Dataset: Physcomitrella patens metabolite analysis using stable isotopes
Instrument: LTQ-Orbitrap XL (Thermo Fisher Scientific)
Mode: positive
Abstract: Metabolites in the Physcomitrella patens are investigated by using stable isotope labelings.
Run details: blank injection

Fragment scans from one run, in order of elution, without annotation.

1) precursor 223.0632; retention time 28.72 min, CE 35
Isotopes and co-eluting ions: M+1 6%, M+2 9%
209.073 9
208.084 19
207.113 100

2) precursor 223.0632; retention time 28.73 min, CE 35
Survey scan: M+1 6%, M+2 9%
210.038 9
208.082 100
182.952 10

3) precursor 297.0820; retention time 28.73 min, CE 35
281.095 100

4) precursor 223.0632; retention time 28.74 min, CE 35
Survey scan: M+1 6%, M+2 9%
211.108 9
209.062 100

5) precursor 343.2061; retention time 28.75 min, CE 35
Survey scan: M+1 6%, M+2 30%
328.178 5
326.980 8
325.966 4
325.213 100
302.050 16
298.289 15
297.145 22
295.048 7
279.998 9
261.762 8

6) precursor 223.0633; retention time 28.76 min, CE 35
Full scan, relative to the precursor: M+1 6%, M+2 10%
209.078 10
208.073 20
207.057 100

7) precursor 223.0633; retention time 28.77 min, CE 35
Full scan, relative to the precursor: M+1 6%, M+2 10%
210.040 10
208.038 100
207.116 5
183.048 10

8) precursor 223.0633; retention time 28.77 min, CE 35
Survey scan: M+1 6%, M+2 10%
211.103 11
209.141 100

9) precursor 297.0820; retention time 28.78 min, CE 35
281.073 100
279.263 5

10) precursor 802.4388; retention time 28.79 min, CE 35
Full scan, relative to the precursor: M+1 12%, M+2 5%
783.895 91
777.924 38
766.785 28
749.055 26
695.896 26
565.954 38
520.273 100
395.025 30

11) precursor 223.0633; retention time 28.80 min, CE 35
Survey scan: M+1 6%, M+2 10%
209.078 9
208.094 19
207.072 100

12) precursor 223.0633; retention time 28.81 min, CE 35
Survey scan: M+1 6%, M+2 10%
210.037 10
208.089 100
207.220 7
182.926 10

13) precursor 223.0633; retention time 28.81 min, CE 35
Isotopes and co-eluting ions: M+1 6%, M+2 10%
211.029 11
209.074 100

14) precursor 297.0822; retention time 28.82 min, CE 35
281.071 100

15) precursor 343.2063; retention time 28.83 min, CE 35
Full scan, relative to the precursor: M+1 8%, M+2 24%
325.266 100
315.393 5
311.334 7
301.760 16
298.180 8
297.057 21
286.995 5
279.956 9
234.890 4

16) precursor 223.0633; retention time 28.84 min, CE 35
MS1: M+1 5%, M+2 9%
209.070 10
208.064 20
207.084 100

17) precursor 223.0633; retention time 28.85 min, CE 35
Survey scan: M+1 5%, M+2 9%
210.010 9
208.096 100
207.108 5
183.043 10

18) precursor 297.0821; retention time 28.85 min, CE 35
281.080 100
279.163 5

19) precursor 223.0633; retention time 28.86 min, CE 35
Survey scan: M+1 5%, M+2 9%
211.034 10
209.048 100
184.035 4

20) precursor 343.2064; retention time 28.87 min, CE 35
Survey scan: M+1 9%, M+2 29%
327.135 5
325.250 100
301.724 15
299.270 7
298.056 13
297.026 20
280.260 6

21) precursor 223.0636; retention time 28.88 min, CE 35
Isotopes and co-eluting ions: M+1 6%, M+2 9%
209.062 10
208.109 20
207.067 100

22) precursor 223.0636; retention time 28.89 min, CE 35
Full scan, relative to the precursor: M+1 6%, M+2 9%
210.060 10
208.106 100
183.028 12

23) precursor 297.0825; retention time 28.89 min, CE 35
281.020 100
279.249 5

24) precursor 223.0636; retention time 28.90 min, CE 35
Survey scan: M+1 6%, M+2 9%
211.153 9
209.044 100
183.931 4

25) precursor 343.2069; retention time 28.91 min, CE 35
338.115 4
327.120 5
325.263 100
307.300 13
302.004 6
301.197 5
298.129 13
297.007 36
280.125 6
261.827 5
251.262 6
189.136 4

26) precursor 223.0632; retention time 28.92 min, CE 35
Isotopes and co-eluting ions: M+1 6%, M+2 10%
209.105 10
208.067 22
207.079 100

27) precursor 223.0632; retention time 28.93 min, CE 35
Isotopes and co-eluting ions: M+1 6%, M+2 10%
210.027 9
208.124 100
183.061 11

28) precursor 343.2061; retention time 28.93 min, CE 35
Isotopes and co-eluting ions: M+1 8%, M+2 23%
328.022 7
326.989 9
325.368 100
311.096 6
298.108 12
297.173 23
280.214 14

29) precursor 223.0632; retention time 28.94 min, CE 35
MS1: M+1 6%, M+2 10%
211.094 10
209.025 100
183.981 4

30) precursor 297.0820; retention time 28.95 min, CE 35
281.074 100

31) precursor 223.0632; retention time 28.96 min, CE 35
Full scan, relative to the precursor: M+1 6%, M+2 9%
209.084 8
208.121 20
207.102 100

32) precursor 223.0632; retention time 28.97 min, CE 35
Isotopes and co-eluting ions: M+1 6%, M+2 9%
210.104 10
208.121 100
207.177 8
182.947 11

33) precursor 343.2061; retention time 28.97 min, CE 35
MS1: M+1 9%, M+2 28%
328.127 4
326.853 10
325.399 100
315.140 5
307.299 12
298.225 11
296.904 25
285.053 5
279.991 10
279.129 5
241.305 5
158.862 4

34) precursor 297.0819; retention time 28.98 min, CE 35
281.103 100

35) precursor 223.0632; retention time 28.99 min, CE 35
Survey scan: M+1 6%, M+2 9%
211.000 10
209.021 100

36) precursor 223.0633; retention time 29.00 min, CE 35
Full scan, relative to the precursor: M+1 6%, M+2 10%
209.041 10
208.092 19
207.101 100

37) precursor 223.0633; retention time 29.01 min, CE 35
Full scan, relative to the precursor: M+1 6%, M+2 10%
210.068 10
208.033 100
183.056 11

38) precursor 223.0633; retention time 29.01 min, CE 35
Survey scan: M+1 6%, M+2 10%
210.991 11
209.131 100
208.180 4

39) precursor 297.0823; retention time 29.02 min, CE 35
281.084 100

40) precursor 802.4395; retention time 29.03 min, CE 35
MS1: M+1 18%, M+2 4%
786.891 34
785.038 100
784.425 84
763.949 38
748.918 7
650.190 26
451.365 59

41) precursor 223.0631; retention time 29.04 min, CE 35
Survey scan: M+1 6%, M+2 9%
209.076 9
208.133 19
207.094 100

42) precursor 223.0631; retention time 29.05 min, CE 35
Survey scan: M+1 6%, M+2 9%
210.083 11
208.127 100
207.249 8
182.983 10

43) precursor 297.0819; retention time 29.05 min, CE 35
281.093 100
279.310 5

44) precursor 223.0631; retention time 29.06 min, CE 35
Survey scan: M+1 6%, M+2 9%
211.021 9
209.075 100

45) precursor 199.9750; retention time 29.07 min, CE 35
158.948 100
74.069 5

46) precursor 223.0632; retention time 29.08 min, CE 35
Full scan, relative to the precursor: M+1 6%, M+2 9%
209.108 10
208.091 20
207.101 100

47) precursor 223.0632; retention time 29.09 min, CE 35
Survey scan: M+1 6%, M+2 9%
210.109 9
208.069 100
207.187 7
182.981 12

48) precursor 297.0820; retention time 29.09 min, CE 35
281.088 100

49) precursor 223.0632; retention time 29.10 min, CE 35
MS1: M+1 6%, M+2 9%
211.024 11
209.024 100
184.044 4

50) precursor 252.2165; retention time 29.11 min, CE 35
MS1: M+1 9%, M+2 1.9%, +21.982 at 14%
236.140 6
235.049 5
234.023 8
211.153 33
207.139 100

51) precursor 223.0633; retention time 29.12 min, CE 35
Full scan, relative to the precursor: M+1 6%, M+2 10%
209.066 9
208.137 19
207.076 100

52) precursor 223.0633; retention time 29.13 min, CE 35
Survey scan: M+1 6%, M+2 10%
210.032 9
208.092 100
207.087 6
182.945 12

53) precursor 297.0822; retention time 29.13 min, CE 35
281.103 100
279.111 4

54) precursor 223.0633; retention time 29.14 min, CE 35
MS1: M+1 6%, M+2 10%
211.102 10
209.109 100
184.087 5

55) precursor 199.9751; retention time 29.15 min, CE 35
158.987 100

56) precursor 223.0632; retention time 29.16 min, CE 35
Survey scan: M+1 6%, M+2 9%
209.080 10
208.128 19
207.103 100

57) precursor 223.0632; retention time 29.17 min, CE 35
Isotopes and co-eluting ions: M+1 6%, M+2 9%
210.027 9
208.111 100
207.176 5
183.095 11

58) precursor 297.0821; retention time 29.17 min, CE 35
281.054 100

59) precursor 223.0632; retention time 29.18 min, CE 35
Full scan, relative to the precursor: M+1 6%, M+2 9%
211.179 11
209.057 100
184.011 4

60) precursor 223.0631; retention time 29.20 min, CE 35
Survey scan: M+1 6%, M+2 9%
209.045 7
208.141 15
207.135 100

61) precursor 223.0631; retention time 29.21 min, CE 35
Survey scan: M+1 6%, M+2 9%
210.007 9
208.123 100
207.164 7
182.999 10

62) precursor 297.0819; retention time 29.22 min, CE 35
281.073 100

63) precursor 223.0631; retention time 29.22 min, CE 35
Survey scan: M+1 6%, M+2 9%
211.064 9
209.099 100

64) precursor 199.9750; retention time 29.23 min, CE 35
158.994 100
74.080 7

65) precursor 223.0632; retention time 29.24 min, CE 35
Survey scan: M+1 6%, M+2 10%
209.047 8
208.099 14
207.126 100

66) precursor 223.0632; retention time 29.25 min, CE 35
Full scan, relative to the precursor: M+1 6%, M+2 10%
210.042 10
208.131 100
182.966 11

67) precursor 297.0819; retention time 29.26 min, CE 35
281.053 100

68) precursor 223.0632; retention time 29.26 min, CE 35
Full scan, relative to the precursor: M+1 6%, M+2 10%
211.112 10
209.083 100

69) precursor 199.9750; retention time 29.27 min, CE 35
158.950 100
74.083 6

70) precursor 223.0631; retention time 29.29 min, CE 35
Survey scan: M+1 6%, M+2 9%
209.092 10
208.114 20
207.077 100

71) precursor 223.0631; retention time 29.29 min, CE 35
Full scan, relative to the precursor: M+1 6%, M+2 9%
210.067 9
208.150 100
207.140 8
183.014 9

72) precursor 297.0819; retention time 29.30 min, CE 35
281.092 100
279.158 4

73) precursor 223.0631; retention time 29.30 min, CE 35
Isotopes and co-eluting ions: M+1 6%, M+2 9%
211.123 9
209.104 100

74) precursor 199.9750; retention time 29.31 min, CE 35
159.029 100

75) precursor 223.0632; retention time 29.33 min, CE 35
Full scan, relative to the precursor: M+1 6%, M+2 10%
209.095 10
208.082 20
207.079 100

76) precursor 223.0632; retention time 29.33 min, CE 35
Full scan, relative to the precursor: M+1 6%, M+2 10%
210.045 9
208.139 100
183.024 10

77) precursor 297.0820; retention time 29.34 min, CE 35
281.166 100

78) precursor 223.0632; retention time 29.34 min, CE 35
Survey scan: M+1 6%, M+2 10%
211.095 10
209.068 100

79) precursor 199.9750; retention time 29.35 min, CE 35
176.883 4
158.992 100
74.099 7

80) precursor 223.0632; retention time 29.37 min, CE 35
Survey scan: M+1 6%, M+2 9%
209.090 9
208.130 19
207.087 100

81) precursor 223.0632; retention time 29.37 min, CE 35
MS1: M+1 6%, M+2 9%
210.049 8
207.997 100
182.957 9

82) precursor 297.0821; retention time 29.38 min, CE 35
281.095 100

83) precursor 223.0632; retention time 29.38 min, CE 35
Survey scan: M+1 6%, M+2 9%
211.036 10
209.017 100

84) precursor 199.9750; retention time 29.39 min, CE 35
158.997 100

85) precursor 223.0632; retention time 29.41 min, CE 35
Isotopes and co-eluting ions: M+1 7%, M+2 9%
209.041 8
208.138 20
207.113 100

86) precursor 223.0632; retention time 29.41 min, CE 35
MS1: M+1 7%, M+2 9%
210.099 9
208.119 100
183.063 10

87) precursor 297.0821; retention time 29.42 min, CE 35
281.075 100

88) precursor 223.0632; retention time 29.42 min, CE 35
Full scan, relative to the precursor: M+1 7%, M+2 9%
211.183 9
209.070 100
184.046 4

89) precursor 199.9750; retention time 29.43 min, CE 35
176.821 4
158.957 100

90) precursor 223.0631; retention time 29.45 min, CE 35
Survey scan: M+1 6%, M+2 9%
209.058 9
208.152 18
207.138 100

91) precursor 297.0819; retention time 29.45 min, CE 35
281.072 100
